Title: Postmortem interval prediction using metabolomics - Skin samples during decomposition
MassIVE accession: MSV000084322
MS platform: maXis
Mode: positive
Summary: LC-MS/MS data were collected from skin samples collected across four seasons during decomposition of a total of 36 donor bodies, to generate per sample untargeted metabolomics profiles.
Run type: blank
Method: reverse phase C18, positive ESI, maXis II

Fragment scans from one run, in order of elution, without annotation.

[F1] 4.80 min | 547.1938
strong (>30%): 337.103
medium (5-30%): 233.082 338.107
weak (<5%): 202.004 234.090 235.086 331.231 336.987 339.100 368.187

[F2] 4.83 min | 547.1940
strong (>30%): 337.104
medium (5-30%): 233.076 338.113
weak (<5%): 197.017 234.084 337.008 339.106

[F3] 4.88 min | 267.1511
strong (>30%): 136.132 177.015 209.127 249.145

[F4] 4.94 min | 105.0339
strong (>30%): 105.033
medium (5-30%): 87.043

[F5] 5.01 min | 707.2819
strong (>30%): 365.134
medium (5-30%): 299.207 337.106 338.131 364.994 366.132 367.151 397.077 409.042 558.179

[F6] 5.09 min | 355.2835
strong (>30%): 355.279
medium (5-30%): 146.132 313.216 317.289 353.265

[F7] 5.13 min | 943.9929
strong (>30%): 943.984
medium (5-30%): 109.062 160.958 365.145 435.158 503.877 520.096 547.254 598.308 629.144

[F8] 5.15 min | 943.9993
strong (>30%): 321.107 321.213 357.216 487.108 608.238 609.242 635.246 660.832 679.205 809.138

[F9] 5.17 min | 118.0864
strong (>30%): 118.085
medium (5-30%): 117.896 117.965

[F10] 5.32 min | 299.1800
strong (>30%): 240.138 257.245 299.183
medium (5-30%): 159.132 179.099 181.156 239.236 275.270 281.177 287.053

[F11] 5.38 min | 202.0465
strong (>30%): 202.046
medium (5-30%): 150.934 183.141

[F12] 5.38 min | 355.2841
strong (>30%): 355.285
medium (5-30%): 222.003 230.106 233.071 314.046 331.307 333.206 353.082

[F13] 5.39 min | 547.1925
strong (>30%): 337.104
medium (5-30%): 233.078 338.107 339.113
weak (<5%): 365.142

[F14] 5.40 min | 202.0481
strong (>30%): 101.050 144.121 179.943

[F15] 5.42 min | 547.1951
strong (>30%): 337.104
medium (5-30%): 233.078 338.111 339.107
weak (<5%): 112.994 336.993 337.021 338.039 501.916 514.151

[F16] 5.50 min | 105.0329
strong (>30%): 105.034
medium (5-30%): 99.003

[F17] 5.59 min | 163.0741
strong (>30%): 163.073
medium (5-30%): 105.041 106.036

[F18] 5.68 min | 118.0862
strong (>30%): 118.088
medium (5-30%): 92.527

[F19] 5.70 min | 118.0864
strong (>30%): 118.089
medium (5-30%): 95.712

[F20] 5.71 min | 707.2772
strong (>30%): 365.138
medium (5-30%): 338.111 365.065 366.114 366.147 367.136 407.039 409.053
weak (<5%): 352.956 398.008

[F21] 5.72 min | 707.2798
strong (>30%): 365.135 366.144
medium (5-30%): 236.912 337.103 365.057 367.160 395.059 409.059
weak (<5%): 178.990 366.973

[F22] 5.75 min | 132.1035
strong (>30%): 132.103
medium (5-30%): 86.096 90.982 113.960

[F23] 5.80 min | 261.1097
strong (>30%): 261.110
weak (<5%): 210.126

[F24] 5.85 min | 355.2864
strong (>30%): 105.028 111.114 149.056 233.074 277.170 291.905 303.183 313.303 331.307 353.199

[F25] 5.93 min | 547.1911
strong (>30%): 337.102
medium (5-30%): 233.079 338.102
weak (<5%): 233.044 234.098 268.841 337.007 337.969 399.066 465.808

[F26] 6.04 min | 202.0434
strong (>30%): 202.047
medium (5-30%): 137.093 157.966 183.101 199.072
weak (<5%): 197.015

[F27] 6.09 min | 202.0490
strong (>30%): 107.081 161.090

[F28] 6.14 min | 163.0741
strong (>30%): 163.074
medium (5-30%): 105.035

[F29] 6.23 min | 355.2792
strong (>30%): 222.046 229.154 330.026 331.317 332.306 333.305
medium (5-30%): 215.027 218.885 314.123

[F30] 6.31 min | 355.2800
strong (>30%): 355.279
medium (5-30%): 105.025 191.014 203.045 230.120 277.149 302.099 331.311 332.290 353.161

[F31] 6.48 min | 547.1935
strong (>30%): 337.104
medium (5-30%): 233.079 338.107
weak (<5%): 233.042 234.079 324.980 338.058

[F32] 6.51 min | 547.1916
strong (>30%): 337.101
medium (5-30%): 233.075 338.108
weak (<5%): 207.096 233.001 233.024 331.247 338.668 413.180 440.064

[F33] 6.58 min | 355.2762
strong (>30%): 95.084 183.109 222.053 315.293 321.166 331.305 332.304 333.318 339.049 353.113

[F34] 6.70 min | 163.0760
strong (>30%): 163.075
medium (5-30%): 105.035

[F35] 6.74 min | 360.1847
strong (>30%): 163.071 164.080
medium (5-30%): 105.032 275.140 334.308 358.334

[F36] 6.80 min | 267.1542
strong (>30%): 163.848 207.177 215.021 242.047 243.063 251.198 263.055

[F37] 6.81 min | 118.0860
strong (>30%): 118.086
medium (5-30%): 76.040

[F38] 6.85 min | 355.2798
strong (>30%): 131.089 331.298 355.275
medium (5-30%): 95.013 111.055 284.303 314.288 327.179 332.309 350.315

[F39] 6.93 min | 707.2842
strong (>30%): 365.134
medium (5-30%): 160.984 287.027 337.103 365.059 366.118 366.144
weak (<5%): 365.981 368.086 408.993

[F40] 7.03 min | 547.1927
strong (>30%): 337.103
medium (5-30%): 233.076 234.072 338.023 338.111 339.107
weak (<5%): 205.081 338.069 339.075 342.708

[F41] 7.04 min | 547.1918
strong (>30%): 337.103 338.106
medium (5-30%): 233.078 339.118
weak (<5%): 201.059 235.109 337.361 338.000 467.310 505.249

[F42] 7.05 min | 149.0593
strong (>30%): 149.059
medium (5-30%): 110.080

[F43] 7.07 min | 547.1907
strong (>30%): 337.100
medium (5-30%): 233.082 338.079 338.107
weak (<5%): 233.022 253.108 266.995 336.991 338.155 356.000

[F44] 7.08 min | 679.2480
strong (>30%): 337.103 365.134
medium (5-30%): 338.106 366.138 367.144

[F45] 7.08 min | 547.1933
strong (>30%): 337.102
medium (5-30%): 233.077 338.072 338.110
weak (<5%): 180.918 255.054 294.798 341.380 355.278 432.238

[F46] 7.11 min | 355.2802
strong (>30%): 355.277
medium (5-30%): 153.086 209.153 222.051 230.066 247.199 313.241 331.304 338.332 353.309

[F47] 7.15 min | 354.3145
strong (>30%): 161.099 222.047 237.012 295.211 313.240 331.299 331.321 332.294 332.312 338.341

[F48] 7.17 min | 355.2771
strong (>30%): 331.297 353.264 355.275
medium (5-30%): 313.297 332.306 333.240 338.347 349.266 349.380 353.160

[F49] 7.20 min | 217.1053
strong (>30%): 217.103
medium (5-30%): 170.212 174.950 178.988 215.020

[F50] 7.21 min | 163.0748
strong (>30%): 105.034 141.057

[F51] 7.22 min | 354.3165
strong (>30%): 331.306 354.321
medium (5-30%): 97.100 177.139 193.160 290.148 313.302 331.219 335.142 342.144

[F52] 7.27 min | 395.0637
strong (>30%): 337.111
medium (5-30%): 127.074 173.004 179.169 227.950 338.097 350.168 353.273 393.044 393.302

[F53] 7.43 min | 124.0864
strong (>30%): 124.086
medium (5-30%): 123.964 124.059 124.333

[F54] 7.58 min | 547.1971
strong (>30%): 337.106
medium (5-30%): 233.061 233.078 279.101 337.055 338.096 339.112
weak (<5%): 184.883 233.993 265.152

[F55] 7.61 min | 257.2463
strong (>30%): 89.062 145.111 163.077 163.145 189.096 191.930 207.136 239.214

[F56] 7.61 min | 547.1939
strong (>30%): 337.103
medium (5-30%): 233.078 337.063 338.104
weak (<5%): 95.974 204.917 234.083 261.111 336.993 339.127

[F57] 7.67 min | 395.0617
strong (>30%): 337.048 337.101
medium (5-30%): 172.142 183.100 189.164 287.124 300.813 338.070 338.087 338.119

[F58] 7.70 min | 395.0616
strong (>30%): 337.104
medium (5-30%): 107.073 333.071 336.999 338.082 338.105 339.198 355.240 377.296 377.324

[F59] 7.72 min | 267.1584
strong (>30%): 226.069 239.143 249.183 265.234
medium (5-30%): 119.999 145.106 202.901

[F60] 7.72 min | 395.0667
strong (>30%): 337.095 338.101
medium (5-30%): 151.068 167.034 282.124 310.202 333.233 337.872 339.106 378.339

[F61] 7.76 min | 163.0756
strong (>30%): 163.076
medium (5-30%): 105.027

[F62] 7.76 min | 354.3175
strong (>30%): 331.307 354.315
medium (5-30%): 77.006 117.075 151.085 157.125 165.100 230.149 314.281 332.287

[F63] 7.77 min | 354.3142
strong (>30%): 331.296 354.316
medium (5-30%): 99.066 127.093 132.092 147.055 181.095 222.056 240.058 313.294

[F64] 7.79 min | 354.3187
strong (>30%): 331.294 332.300 349.318 354.315
medium (5-30%): 95.014 107.054 125.134 131.051 135.086 222.040

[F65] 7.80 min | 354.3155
strong (>30%): 313.297 331.301 354.312
medium (5-30%): 99.055 143.088 218.026 230.133 233.186 306.001 332.300

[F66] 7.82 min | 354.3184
strong (>30%): 331.302 332.298 354.321
medium (5-30%): 99.064 113.077 234.081 286.021 289.262 313.270 320.988

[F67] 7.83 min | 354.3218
strong (>30%): 331.306
medium (5-30%): 111.063 113.029 113.121 131.089 145.109 146.084 201.966 313.287 352.041

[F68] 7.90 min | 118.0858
strong (>30%): 118.086
medium (5-30%): 94.943

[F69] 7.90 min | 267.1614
strong (>30%): 231.056 249.156 251.717

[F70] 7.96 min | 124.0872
strong (>30%): 124.088
weak (<5%): 83.820

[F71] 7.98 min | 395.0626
strong (>30%): 337.103
medium (5-30%): 203.045 271.156 312.949 338.090 393.240 393.288
weak (<5%): 393.464

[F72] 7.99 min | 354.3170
strong (>30%): 331.305 332.301
medium (5-30%): 97.073 99.061 117.076 217.024 283.088 296.074 313.280 331.249

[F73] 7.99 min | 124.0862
strong (>30%): 124.088
medium (5-30%): 124.034
weak (<5%): 123.799

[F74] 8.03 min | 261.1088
strong (>30%): 261.112
weak (<5%): 227.019 246.993

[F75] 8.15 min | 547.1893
strong (>30%): 337.101
medium (5-30%): 203.154 218.985 233.080 233.123 338.074 338.114
weak (<5%): 235.081 366.136 507.018

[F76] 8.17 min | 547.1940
strong (>30%): 337.104
medium (5-30%): 233.062 234.065 259.087 266.991 300.147 337.032 338.099
weak (<5%): 338.043 345.042

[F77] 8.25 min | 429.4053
strong (>30%): 165.154 191.178 411.396 429.402
medium (5-30%): 151.145 193.157 203.156 205.192 221.188 234.235

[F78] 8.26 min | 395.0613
strong (>30%): 337.101
medium (5-30%): 147.117 227.092 243.913 275.254 326.200 326.259 337.030 393.297
weak (<5%): 189.140

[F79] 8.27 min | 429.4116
strong (>30%): 95.075 135.112 165.173 191.178 192.181 205.206 217.183 219.195 221.231 303.124

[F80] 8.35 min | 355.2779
strong (>30%): 355.283
medium (5-30%): 222.025 253.986 266.089 279.136 285.775 287.052

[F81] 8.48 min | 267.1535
strong (>30%): 183.109 249.114 249.141 250.142 251.220 265.110 265.140

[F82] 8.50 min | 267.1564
strong (>30%): 125.057 209.091 233.192 265.142

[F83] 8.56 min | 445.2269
strong (>30%): 179.048 195.065 206.983 233.066 233.091 236.073 289.120 315.099 443.288 443.358

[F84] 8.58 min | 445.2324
strong (>30%): 445.230
medium (5-30%): 132.103 163.075 177.156 233.080 258.996 316.096 331.168 343.771 443.248

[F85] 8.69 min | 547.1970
strong (>30%): 337.105 338.113
medium (5-30%): 203.182 204.072 233.084 234.028 261.061 261.106 308.167 338.086

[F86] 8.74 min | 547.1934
strong (>30%): 337.104 338.093
medium (5-30%): 203.023 233.080 234.081 264.262 291.060 337.056 339.107 380.100

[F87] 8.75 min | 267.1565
strong (>30%): 267.154
medium (5-30%): 210.925 248.199 249.137 265.148

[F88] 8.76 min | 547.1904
strong (>30%): 233.072 337.104 338.101
medium (5-30%): 235.075 264.268 266.283 345.291 518.519 527.440
weak (<5%): 545.064

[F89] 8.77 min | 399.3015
strong (>30%): 112.117 157.103 192.021 336.224 337.117 338.062 380.320 396.359 397.206

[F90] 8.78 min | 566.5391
strong (>30%): 252.264 264.270 548.527 548.549 549.540
medium (5-30%): 265.250 273.181 282.290 310.314 338.021

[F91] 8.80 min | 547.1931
strong (>30%): 337.108
medium (5-30%): 96.922 233.018 233.076 250.886 264.258 267.141 297.889 337.027 338.066

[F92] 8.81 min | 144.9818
strong (>30%): 121.967
weak (<5%): 136.098

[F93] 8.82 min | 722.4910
strong (>30%): 439.195 495.255 551.332 607.378 663.444 664.447 685.424
medium (5-30%): 327.078 383.143 552.322

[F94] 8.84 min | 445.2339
strong (>30%): 445.237
medium (5-30%): 179.056 206.108 243.140 333.095 343.145 390.144 410.279 443.251 443.332

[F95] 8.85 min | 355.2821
strong (>30%): 355.280
medium (5-30%): 97.100 189.946 222.050 353.191
weak (<5%): 217.928 313.308 338.079 338.340

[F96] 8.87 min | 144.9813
strong (>30%): 144.985
medium (5-30%): 121.958

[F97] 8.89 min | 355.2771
strong (>30%): 173.062 210.060 222.058 331.291 335.309 337.143 339.220 353.250
medium (5-30%): 86.037

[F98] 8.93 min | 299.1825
strong (>30%): 299.184
medium (5-30%): 95.051 203.178 279.200 280.243 281.208 297.225
weak (<5%): 218.173 235.141 283.176

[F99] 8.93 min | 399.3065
strong (>30%): 399.302
medium (5-30%): 147.918 186.135 285.163 314.132 327.206 337.086 351.168 369.932

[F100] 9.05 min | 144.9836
strong (>30%): 121.966 144.981
medium (5-30%): 93.950 105.953 121.945 131.959
weak (<5%): 123.131

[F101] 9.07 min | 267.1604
strong (>30%): 117.962 149.093 211.119 233.080 249.150
medium (5-30%): 252.116

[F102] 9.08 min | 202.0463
strong (>30%): 202.048
medium (5-30%): 161.974

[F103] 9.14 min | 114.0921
strong (>30%): 114.088
medium (5-30%): 111.012

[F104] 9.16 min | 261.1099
strong (>30%): 261.108
medium (5-30%): 203.034

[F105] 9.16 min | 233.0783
strong (>30%): 233.073
medium (5-30%): 232.937

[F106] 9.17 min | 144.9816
strong (>30%): 121.965 144.986
medium (5-30%): 103.956 121.932 134.960

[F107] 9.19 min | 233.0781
strong (>30%): 233.079
medium (5-30%): 233.009 233.043
weak (<5%): 233.460

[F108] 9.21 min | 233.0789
strong (>30%): 233.077
medium (5-30%): 105.062

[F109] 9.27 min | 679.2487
strong (>30%): 337.103 365.134
medium (5-30%): 338.104 366.135
weak (<5%): 339.116 367.137

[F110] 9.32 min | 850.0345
strong (>30%): 117.092 337.098 807.993
medium (5-30%): 100.086 157.121 248.915 309.225 359.925 372.096 808.974

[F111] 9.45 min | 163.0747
strong (>30%): 163.073
medium (5-30%): 75.690

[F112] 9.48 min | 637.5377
strong (>30%): 637.532
medium (5-30%): 137.096 175.135 207.087 223.138 284.269 337.115 365.117 410.387 465.315

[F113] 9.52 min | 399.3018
strong (>30%): 133.098 165.166 185.131 337.107 338.344 351.801 355.197 356.825 397.284
medium (5-30%): 392.158

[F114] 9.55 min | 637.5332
strong (>30%): 637.537
medium (5-30%): 129.092 635.493 635.519
weak (<5%): 283.287 325.073 325.122 326.199 564.381 635.411

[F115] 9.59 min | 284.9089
strong (>30%): 244.857 261.893 262.895 263.889 267.176 279.906 280.906
medium (5-30%): 165.092 238.881 251.914

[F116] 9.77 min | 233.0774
strong (>30%): 233.074
medium (5-30%): 193.108

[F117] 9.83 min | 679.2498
strong (>30%): 337.104 365.133
medium (5-30%): 283.261 338.108 366.130
weak (<5%): 284.268 367.133

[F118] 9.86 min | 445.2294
strong (>30%): 445.225
medium (5-30%): 163.065 183.109 234.988 259.023 338.104 395.978 443.294 443.321 443.358
